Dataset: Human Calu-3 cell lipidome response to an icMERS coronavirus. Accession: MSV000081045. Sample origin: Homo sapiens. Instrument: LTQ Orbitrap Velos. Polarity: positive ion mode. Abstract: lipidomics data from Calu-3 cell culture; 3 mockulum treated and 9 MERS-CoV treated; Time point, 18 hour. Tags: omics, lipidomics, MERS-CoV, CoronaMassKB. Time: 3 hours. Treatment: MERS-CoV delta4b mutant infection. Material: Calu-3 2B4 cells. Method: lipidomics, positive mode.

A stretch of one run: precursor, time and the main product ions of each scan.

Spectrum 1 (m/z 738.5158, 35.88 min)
Peak	Product m/z	Int. [%]
1	124.9998	1
2	184.0732	100
3	185.0768	24
4	186.0776	10
5	738.5184	11

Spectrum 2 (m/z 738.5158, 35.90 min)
Peak	Product m/z	Int. [%]
1	184.0128	100
2	184.9908	33
3	186.0332	15
4	378.3666	2
5	481.3524	1
6	555.6210	1
7	653.1801	2
8	702.8446	1
9	720.5632	4
10	721.7806	1

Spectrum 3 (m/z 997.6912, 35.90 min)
Peak	Product m/z	Int. [%]
1	335.2190	24
2	375.2503	2
3	685.4638	100
4	997.6923	94

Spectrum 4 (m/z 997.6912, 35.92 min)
Peak	Product m/z	Int. [%]
1	685.5881	100
2	686.6130	28
3	912.5786	8

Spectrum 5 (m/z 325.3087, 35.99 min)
Peak	Product m/z	Int. [%]
1	95.0852	11
2	97.1008	8
3	103.0752	3
4	109.1010	9
5	111.1168	4
6	123.1167	7
7	137.1324	4
8	253.2524	17
9	271.2630	92
10	325.3075	100

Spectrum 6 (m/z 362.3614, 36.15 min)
Peak	Product m/z	Int. [%]
1	192.2115	9
2	270.1840	9
3	280.6892	20
4	289.2501	11
5	295.3329	8
6	303.0647	10
7	313.3387	8
8	327.3857	13
9	344.3341	43
10	345.3472	100

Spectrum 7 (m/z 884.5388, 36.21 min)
Peak	Product m/z	Int. [%]
1	699.5796	17
2	744.8111	13
3	797.5751	100
4	798.6420	15
5	799.6295	23
6	825.5215	31
7	826.5184	22
8	866.4417	35
9	867.8225	14
10	875.5756	24

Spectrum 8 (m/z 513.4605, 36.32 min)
Peak	Product m/z	Int. [%]
1	387.3984	9
2	401.3075	8
3	453.4386	13
4	455.0669	44
5	458.3163	64
6	459.1602	10
7	478.5681	9
8	495.3047	82
9	496.4133	100
10	504.9977	8

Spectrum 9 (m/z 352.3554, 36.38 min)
Peak	Product m/z	Int. [%]
1	88.0491	100
2	184.1590	29
3	212.2184	28
4	226.1771	29
5	240.2686	34
6	247.2550	34
7	282.2624	70
8	296.3379	38
9	334.2614	82
10	335.3418	41

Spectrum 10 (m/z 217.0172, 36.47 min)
Peak	Product m/z	Int. [%]
1	121.0345	9
2	128.9698	7
3	133.0267	11
4	155.0422	64
5	157.0328	100
6	158.9494	8
7	173.1006	74
8	175.1195	12
9	176.0197	30
10	199.0701	64

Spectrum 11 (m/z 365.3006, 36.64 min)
Peak	Product m/z	Int. [%]
1	211.1534	12
2	225.2266	12
3	239.2039	17
4	253.1932	14
5	267.2679	11
6	281.2615	19
7	295.2467	13
8	319.3395	17
9	329.3531	14
10	347.3416	100

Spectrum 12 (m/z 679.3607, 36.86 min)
Peak	Product m/z	Int. [%]
1	184.0669	27
2	609.1061	13
3	619.5280	29
4	621.5123	20
5	635.5353	18
6	643.5071	15
7	660.5190	44
8	661.6033	100
9	662.6271	56
10	667.7330	14

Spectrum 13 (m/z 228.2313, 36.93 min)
Peak	Product m/z	Int. [%]
1	88.0526	38
2	102.0470	46
3	127.9930	42
4	167.8455	43
5	169.0347	20
6	170.0814	25
7	192.1216	28
8	193.1384	32
9	210.1323	71
10	211.1621	100

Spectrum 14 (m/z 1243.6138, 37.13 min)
Peak	Product m/z	Int. [%]
1	433.2490	2
2	434.3032	2
3	453.1341	1
4	509.4128	2
5	510.3026	2
6	566.4861	1
7	621.3594	59
8	622.3583	100
9	623.4122	58
10	1226.0406	2

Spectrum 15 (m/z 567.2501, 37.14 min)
Peak	Product m/z	Int. [%]
1	272.2127	5
2	273.2221	4
3	335.1814	4
4	336.2148	7
5	337.2020	7
6	454.2073	4
7	455.1886	5
8	509.3103	5
9	510.2927	43
10	511.2790	100

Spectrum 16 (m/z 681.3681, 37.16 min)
Peak	Product m/z	Int. [%]
1	184.1301	8
2	441.1665	5
3	561.5566	7
4	621.3736	100
5	622.4581	73
6	639.4604	6
7	646.4235	7
8	662.7862	9
9	663.6335	15
10	673.1393	9

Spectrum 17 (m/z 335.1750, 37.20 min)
Peak	Product m/z	Int. [%]
1	213.1540	4
2	215.1115	7
3	223.0192	26
4	243.1736	40
5	255.2273	3
6	271.2228	27
7	277.1242	11
8	279.1374	100
9	281.1472	9
10	317.3250	5

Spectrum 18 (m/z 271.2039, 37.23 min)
Peak	Product m/z	Int. [%]
1	121.1126	5
2	159.0420	36
3	173.1245	1
4	187.1443	3
5	201.1981	1
6	213.2296	3
7	215.1146	100
8	229.1534	2
9	243.2068	1
10	253.1393	4

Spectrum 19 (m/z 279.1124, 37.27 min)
Peak	Product m/z	Int. [%]
1	159.0277	4
2	187.1012	7
3	193.0070	4
4	197.1234	4
5	205.0367	15
6	215.1281	32
7	223.0594	100
8	225.1371	3
9	261.1898	10
10	262.3104	3

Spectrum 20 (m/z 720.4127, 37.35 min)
Peak	Product m/z	Int. [%]
1	183.9463	12
2	364.3095	2
3	579.4434	1
4	605.7097	3
5	621.3524	100
6	622.3223	2
7	660.2118	2
8	661.5718	1
9	677.6276	1
10	702.6683	4

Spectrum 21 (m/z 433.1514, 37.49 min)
Peak	Product m/z	Int. [%]
1	159.0202	3
2	215.1230	11
3	223.0368	11
4	226.9581	2
5	244.9881	16
6	279.0988	29
7	321.0452	37
8	335.2048	2
9	377.1123	100
10	415.3520	2

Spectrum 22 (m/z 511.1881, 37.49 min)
Peak	Product m/z	Int. [%]
1	223.0518	36
2	224.0552	30
3	225.0573	8
4	279.1144	10
5	280.1177	13
6	398.0625	6
7	453.1222	10
8	454.1257	55
9	455.1283	30
10	511.1907	100

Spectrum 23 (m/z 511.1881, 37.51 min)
Peak	Product m/z	Int. [%]
1	223.0182	12
2	224.0099	10
3	279.0930	5
4	280.1142	7
5	397.0919	2
6	398.0968	5
7	399.0829	2
8	453.2315	19
9	454.1764	100
10	455.1256	41

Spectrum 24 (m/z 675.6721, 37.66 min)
Peak	Product m/z	Int. [%]
1	97.1003	3
2	184.0731	100
3	185.0769	26
4	186.0773	11
5	303.3036	4
6	306.7353	3
7	321.3154	5
8	338.3401	13
9	453.0927	3
10	641.3090	3

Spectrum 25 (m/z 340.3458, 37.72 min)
Peak	Product m/z	Int. [%]
1	227.2070	2
2	241.1964	3
3	256.2032	3
4	270.3024	3
5	284.3359	3
6	304.3030	10
7	305.3027	50
8	322.3236	17
9	323.3175	100
10	340.3492	12

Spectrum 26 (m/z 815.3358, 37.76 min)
Peak	Product m/z	Int. [%]
1	116.9673	28
2	184.0732	100
3	195.0359	79
4	236.2164	7
5	417.1593	7
6	417.9730	6
7	505.2350	10
8	523.6291	6
9	717.4764	7
10	772.0517	6

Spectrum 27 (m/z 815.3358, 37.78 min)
Peak	Product m/z	Int. [%]
1	184.0075	7
2	194.9402	100
3	459.4592	4
4	629.8699	3
5	630.6779	12
6	643.4623	9
7	695.5324	3
8	717.7404	4
9	730.1227	3
10	797.8088	10

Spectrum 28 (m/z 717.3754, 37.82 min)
Peak	Product m/z	Int. [%]
1	217.1181	49
2	219.2550	36
3	405.2722	50
4	433.3285	40
5	482.3013	68
6	659.5129	40
7	661.4717	53
8	662.3371	54
9	698.9528	63
10	699.7739	100

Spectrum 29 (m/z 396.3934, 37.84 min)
Peak	Product m/z	Int. [%]
1	141.0693	2
2	143.0851	3
3	159.0801	10
4	175.0151	5
5	205.0410	5
6	223.0515	100
7	239.0463	4
8	241.0621	27
9	303.0177	2
10	396.3875	4

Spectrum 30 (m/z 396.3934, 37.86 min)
Peak	Product m/z	Int. [%]
1	159.1334	6
2	205.1500	4
3	223.0393	100
4	239.1568	5
5	241.0730	14
6	284.3531	7
7	336.3555	8
8	368.6506	4
9	378.4004	31
10	379.3671	10
